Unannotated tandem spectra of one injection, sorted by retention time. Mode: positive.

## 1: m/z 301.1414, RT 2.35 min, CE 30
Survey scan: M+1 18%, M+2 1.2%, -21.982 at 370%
106.0655 [0.010]
301.1425 [1.000]

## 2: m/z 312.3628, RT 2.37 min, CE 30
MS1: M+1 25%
78.0869 [0.010]
78.0927 [0.007]
312.3626 [1.000]

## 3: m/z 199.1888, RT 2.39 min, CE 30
74.0965 [0.018]
83.0854 [0.011]
199.1889 [1.000]

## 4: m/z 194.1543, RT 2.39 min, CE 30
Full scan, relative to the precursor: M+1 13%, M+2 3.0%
98.0602 [0.011]
104.0708 [0.049]
129.0733 [0.021]
135.0441 [0.042]
194.1542 [1.000]

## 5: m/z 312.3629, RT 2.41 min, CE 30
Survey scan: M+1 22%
78.0869 [0.008]
78.0924 [0.007]
312.3628 [1.000]

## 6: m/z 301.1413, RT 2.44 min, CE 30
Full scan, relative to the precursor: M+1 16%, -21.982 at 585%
106.0653 [0.006]
301.1429 [1.000]

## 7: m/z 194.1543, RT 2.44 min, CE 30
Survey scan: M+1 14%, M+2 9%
98.0599 [0.015]
104.0707 [0.028]
129.0730 [0.012]
135.0442 [0.036]
194.1541 [1.000]

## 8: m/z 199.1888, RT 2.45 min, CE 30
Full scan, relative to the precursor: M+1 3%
74.0966 [0.012]
100.0756 [0.009]
199.1889 [1.000]

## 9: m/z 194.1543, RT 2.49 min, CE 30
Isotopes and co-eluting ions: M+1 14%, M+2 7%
98.0606 [0.013]
104.0707 [0.021]
129.0728 [0.009]
135.0441 [0.031]
194.1540 [1.000]

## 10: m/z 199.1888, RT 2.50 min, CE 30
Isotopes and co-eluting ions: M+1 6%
74.0966 [0.013]
80.9482 [0.007]
100.0758 [0.008]
199.1889 [1.000]

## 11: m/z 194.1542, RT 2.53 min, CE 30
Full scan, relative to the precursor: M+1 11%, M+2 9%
98.0599 [0.014]
104.0707 [0.026]
129.0731 [0.014]
135.0443 [0.043]
194.1541 [1.000]

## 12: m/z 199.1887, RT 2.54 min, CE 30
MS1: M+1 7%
74.0965 [0.015]
199.1889 [1.000]

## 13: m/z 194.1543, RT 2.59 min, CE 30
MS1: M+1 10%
98.0602 [0.016]
104.0708 [0.046]
129.0731 [0.022]
135.0441 [0.042]
194.1541 [1.000]

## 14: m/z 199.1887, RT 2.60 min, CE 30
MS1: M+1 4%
74.0966 [0.018]
100.0756 [0.007]
199.1890 [1.000]

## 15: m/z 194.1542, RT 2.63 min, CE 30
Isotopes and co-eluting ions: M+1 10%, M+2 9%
98.0604 [0.014]
104.0708 [0.035]
129.0729 [0.014]
135.0441 [0.043]
194.1541 [1.000]

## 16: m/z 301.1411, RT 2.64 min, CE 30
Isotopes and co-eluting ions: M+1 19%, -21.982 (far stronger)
93.0698 [0.009]
106.0649 [0.010]
121.1009 [0.016]
219.0150 [0.016]
233.7356 [0.007]
292.1579 [0.009]
301.1434 [1.000]

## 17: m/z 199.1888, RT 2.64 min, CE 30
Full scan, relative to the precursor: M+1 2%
74.0965 [0.014]
199.1890 [1.000]

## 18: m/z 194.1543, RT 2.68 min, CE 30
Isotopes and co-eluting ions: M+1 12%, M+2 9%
98.0603 [0.014]
104.0707 [0.028]
129.0730 [0.011]
135.0442 [0.035]
194.1542 [1.000]

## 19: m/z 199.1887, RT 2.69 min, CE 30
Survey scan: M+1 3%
74.0966 [0.018]
100.0757 [0.007]
199.1889 [1.000]

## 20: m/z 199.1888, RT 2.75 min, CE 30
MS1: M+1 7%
74.0967 [0.018]
199.1890 [1.000]

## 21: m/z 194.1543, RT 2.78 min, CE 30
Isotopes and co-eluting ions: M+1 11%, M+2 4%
98.0601 [0.017]
104.0707 [0.034]
129.0732 [0.015]
135.0441 [0.043]
194.1541 [1.000]

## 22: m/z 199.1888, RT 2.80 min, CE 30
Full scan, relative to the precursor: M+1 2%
74.0966 [0.014]
80.9481 [0.009]
100.0757 [0.009]
199.1889 [1.000]

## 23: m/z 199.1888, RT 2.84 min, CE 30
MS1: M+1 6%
74.0964 [0.014]
80.9478 [0.007]
100.0758 [0.008]
199.1889 [1.000]

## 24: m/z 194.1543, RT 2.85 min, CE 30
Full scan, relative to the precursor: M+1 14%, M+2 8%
98.0600 [0.012]
104.0708 [0.022]
129.0727 [0.010]
135.0441 [0.040]
194.1541 [1.000]

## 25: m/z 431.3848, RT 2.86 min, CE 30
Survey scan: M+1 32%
78.0843 [0.514]
81.0698 [1.000]
90.9764 [0.784]
95.0859 [0.657]
107.0855 [0.926]
107.9783 [0.595]
115.9251 [0.629]
162.9662 [0.534]
173.1328 [0.872]
301.9631 [0.573]
382.8943 [0.653]

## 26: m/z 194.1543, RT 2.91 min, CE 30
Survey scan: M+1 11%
98.0602 [0.013]
104.0707 [0.032]
129.0728 [0.013]
135.0441 [0.033]
194.1542 [1.000]

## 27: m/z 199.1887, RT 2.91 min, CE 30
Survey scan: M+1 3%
74.0965 [0.013]
80.9478 [0.008]
100.0755 [0.008]
199.1890 [1.000]

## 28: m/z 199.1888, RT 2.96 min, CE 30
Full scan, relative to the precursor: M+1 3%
74.0965 [0.013]
83.0856 [0.011]
100.0759 [0.007]
199.1890 [1.000]

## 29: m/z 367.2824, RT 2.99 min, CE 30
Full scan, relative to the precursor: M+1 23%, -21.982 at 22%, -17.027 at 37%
88.1123 [0.007]
367.2823 [1.000]

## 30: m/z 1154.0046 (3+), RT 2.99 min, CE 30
86.0965 [0.643]
120.0808 [0.215]
215.1393 [0.156]
261.1272 [0.185]
289.1215 [0.231]
354.1483 [0.225]
372.1590 [1.000]
373.1617 [0.175]
390.1695 [0.445]
485.2431 [0.602]
503.2526 [0.189]
604.3007 [0.261]
1230.7742 [0.289]
1231.2701 [0.167]
1304.2985 [0.304]
1304.8010 [0.229]
1479.8688 [0.286]
1480.3669 [0.261]

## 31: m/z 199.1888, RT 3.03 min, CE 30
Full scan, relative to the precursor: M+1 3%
74.0966 [0.013]
199.1889 [1.000]

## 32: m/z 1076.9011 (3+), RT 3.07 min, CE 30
86.0965 [0.667]
159.0917 [0.178]
176.0377 [0.237]
291.0647 [0.696]
358.1431 [0.187]
376.1535 [0.638]
404.1489 [1.000]
405.1512 [0.215]
432.2570 [0.186]
489.2784 [0.536]
503.2171 [0.504]
572.2385 [0.214]
675.3583 [0.429]
676.3602 [0.169]
685.3221 [0.283]
774.4102 [0.386]
775.4143 [0.158]
873.4940 [0.256]

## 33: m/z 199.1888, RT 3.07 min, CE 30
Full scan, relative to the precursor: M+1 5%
74.0965 [0.019]
100.0758 [0.009]
199.1889 [1.000]

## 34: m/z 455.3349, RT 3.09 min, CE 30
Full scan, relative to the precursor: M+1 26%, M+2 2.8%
455.3347 [1.000]

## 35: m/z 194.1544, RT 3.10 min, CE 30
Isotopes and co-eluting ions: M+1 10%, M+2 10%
98.0600 [0.014]
104.0707 [0.037]
129.0728 [0.014]
135.0440 [0.029]
194.1542 [1.000]

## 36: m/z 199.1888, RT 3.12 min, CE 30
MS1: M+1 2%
74.0965 [0.016]
100.0755 [0.008]
199.1889 [1.000]

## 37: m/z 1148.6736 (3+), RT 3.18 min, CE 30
86.0965 [0.945]
120.0810 [0.217]
215.1395 [0.160]
273.1271 [0.368]
356.1642 [1.000]
357.1675 [0.182]
374.1746 [0.478]
469.2485 [0.528]
487.2593 [0.237]
588.3069 [0.177]
639.3159 [0.167]
1015.6435 [0.146]
1230.7745 [0.286]
1231.2664 [0.147]
1304.2970 [0.290]
1304.7992 [0.213]
1479.8677 [0.167]
1480.3674 [0.158]

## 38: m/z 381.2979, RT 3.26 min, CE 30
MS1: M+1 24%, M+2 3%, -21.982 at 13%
212.5120 [0.024]
381.2979 [1.000]

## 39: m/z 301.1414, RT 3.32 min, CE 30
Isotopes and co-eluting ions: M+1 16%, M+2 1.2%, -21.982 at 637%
106.0652 [0.006]
301.1422 [1.000]

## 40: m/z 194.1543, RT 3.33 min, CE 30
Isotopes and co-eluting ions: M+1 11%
98.0605 [0.015]
104.0708 [0.036]
129.0733 [0.017]
135.0441 [0.030]
194.1542 [1.000]

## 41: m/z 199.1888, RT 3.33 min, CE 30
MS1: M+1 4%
74.0965 [0.013]
199.1889 [1.000]

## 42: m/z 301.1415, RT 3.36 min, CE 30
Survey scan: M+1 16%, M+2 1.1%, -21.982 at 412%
301.1422 [1.000]

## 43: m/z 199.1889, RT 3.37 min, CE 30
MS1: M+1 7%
74.0966 [0.018]
100.0760 [0.008]
199.1889 [1.000]

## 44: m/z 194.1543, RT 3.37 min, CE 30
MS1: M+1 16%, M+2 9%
98.0603 [0.014]
104.0707 [0.033]
129.0730 [0.017]
135.0442 [0.030]
194.1542 [1.000]

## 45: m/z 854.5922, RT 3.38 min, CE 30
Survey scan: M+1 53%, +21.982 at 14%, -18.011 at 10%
86.0965 [0.091]
124.9999 [0.047]
184.0735 [1.000]
836.5807 [0.125]

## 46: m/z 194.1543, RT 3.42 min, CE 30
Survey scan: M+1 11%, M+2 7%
98.0602 [0.011]
104.0708 [0.043]
129.0732 [0.022]
135.0443 [0.039]
194.1542 [1.000]

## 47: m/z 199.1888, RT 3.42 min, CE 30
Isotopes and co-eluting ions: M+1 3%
74.0966 [0.012]
199.1889 [1.000]

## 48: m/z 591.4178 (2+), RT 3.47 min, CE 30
147.8473 [0.008]
198.6890 [0.006]
219.0347 [0.012]
309.5623 [0.007]
468.2036 [0.009]
591.4174 [1.000]
613.6969 [0.007]
694.6808 [0.006]
704.0995 [0.008]

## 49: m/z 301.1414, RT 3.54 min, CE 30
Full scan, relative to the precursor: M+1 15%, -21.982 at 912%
106.0653 [0.005]
301.1424 [1.000]

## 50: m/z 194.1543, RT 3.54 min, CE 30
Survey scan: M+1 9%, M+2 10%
98.0603 [0.014]
104.0707 [0.040]
129.0728 [0.016]
135.0443 [0.027]
194.1541 [1.000]

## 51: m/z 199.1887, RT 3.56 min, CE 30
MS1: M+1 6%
74.0966 [0.018]
100.0758 [0.008]
199.1889 [1.000]

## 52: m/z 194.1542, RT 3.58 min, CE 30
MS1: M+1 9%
98.0602 [0.013]
104.0708 [0.053]
129.0733 [0.021]
135.0437 [0.028]
194.1541 [1.000]

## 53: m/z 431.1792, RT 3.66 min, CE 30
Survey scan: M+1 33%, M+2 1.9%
184.0735 [0.050]
415.1464 [0.013]
416.1561 [0.015]
431.1790 [1.000]

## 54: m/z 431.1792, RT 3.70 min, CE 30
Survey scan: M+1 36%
184.0736 [0.032]
415.1470 [0.013]
416.1559 [0.015]
431.1788 [1.000]

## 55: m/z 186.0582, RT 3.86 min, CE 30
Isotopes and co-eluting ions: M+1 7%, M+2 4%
93.0572 [0.011]
106.0653 [0.064]
168.0476 [0.017]
186.0583 [1.000]

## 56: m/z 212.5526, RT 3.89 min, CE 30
95.0493 [0.822]
141.0007 [1.000]
171.1168 [0.952]

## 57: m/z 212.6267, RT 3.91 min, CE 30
87.0798 [0.681]
141.0000 [1.000]

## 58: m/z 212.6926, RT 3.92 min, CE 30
89.0742 [0.801]
106.4889 [0.807]
111.6423 [0.806]
136.9233 [1.000]
148.0122 [0.796]
162.5898 [0.911]

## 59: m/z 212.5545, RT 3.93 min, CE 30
95.0490 [0.418]
105.0448 [0.184]
141.0004 [1.000]
188.0285 [0.175]

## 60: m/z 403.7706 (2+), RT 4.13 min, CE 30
79.0543 [0.058]
81.0700 [0.093]
93.0701 [0.090]
95.0856 [0.066]
107.0855 [0.053]
121.1010 [0.059]
166.1356 [0.052]
179.1431 [0.110]
203.1540 [0.062]
247.2059 [0.061]
261.2217 [0.174]
331.2632 [0.175]
333.2607 [1.000]
333.7624 [0.293]
349.2741 [0.295]
350.2772 [0.049]
405.3004 [0.180]

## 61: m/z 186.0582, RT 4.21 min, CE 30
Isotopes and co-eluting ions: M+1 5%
93.0573 [0.012]
106.0653 [0.063]
168.0480 [0.022]
186.0583 [1.000]

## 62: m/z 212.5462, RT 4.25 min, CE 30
70.0653 [0.157]
95.0490 [0.533]
141.0009 [1.000]
210.1379 [0.091]

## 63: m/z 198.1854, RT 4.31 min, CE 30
97.1009 [0.007]
198.1857 [1.000]

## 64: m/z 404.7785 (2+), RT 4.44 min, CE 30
81.0700 [0.122]
93.0700 [0.041]
95.0857 [0.109]
109.1014 [0.045]
179.1434 [0.101]
203.1541 [0.057]
247.2057 [0.059]
261.2216 [0.161]
331.2633 [0.177]
334.2686 [1.000]
334.7703 [0.227]
349.2743 [0.284]

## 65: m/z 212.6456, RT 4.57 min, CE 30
86.8983 [0.189]
95.0494 [0.320]
141.0005 [1.000]

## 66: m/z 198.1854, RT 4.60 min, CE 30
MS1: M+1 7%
83.0856 [0.009]
97.1014 [0.007]
198.1855 [1.000]

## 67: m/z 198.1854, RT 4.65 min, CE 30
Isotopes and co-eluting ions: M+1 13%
83.0856 [0.009]
97.1011 [0.006]
198.1856 [1.000]

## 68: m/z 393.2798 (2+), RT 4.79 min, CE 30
71.0857 [0.152]
81.0699 [0.078]
85.1012 [0.098]
95.0856 [0.134]
109.1014 [0.073]
179.1433 [0.152]
203.1540 [0.081]
247.2059 [0.107]
261.2216 [0.267]
322.2686 [1.000]
322.7702 [0.977]
323.2721 [0.158]
331.2634 [0.238]
332.2670 [0.096]
349.2740 [0.400]
350.2779 [0.148]
405.3002 [0.260]
406.3032 [0.125]

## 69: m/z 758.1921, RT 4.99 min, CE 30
86.0965 [0.079]
125.0000 [0.043]
184.0735 [1.000]

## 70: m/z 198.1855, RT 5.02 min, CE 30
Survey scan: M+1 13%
83.0855 [0.010]
97.1011 [0.006]
198.1856 [1.000]

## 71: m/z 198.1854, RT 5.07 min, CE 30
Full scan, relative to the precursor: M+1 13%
83.0856 [0.006]
97.1012 [0.006]
198.1855 [1.000]

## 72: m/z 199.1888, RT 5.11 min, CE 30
74.0966 [0.014]
83.0854 [0.007]
100.0758 [0.009]
199.1889 [1.000]

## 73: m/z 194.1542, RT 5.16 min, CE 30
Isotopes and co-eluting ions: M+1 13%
98.0604 [0.014]
104.0709 [0.027]
129.0734 [0.011]
135.0442 [0.025]
194.1542 [1.000]

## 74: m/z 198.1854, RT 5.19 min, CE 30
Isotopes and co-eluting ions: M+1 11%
83.0855 [0.008]
198.1855 [1.000]

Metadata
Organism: Arabidopsis thaliana
MS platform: Thermo Q Exactive HF hybrid Orbitrap
Sample: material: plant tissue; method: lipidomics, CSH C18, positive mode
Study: Arabidopsis Nit1 knockout metabolomics
Repository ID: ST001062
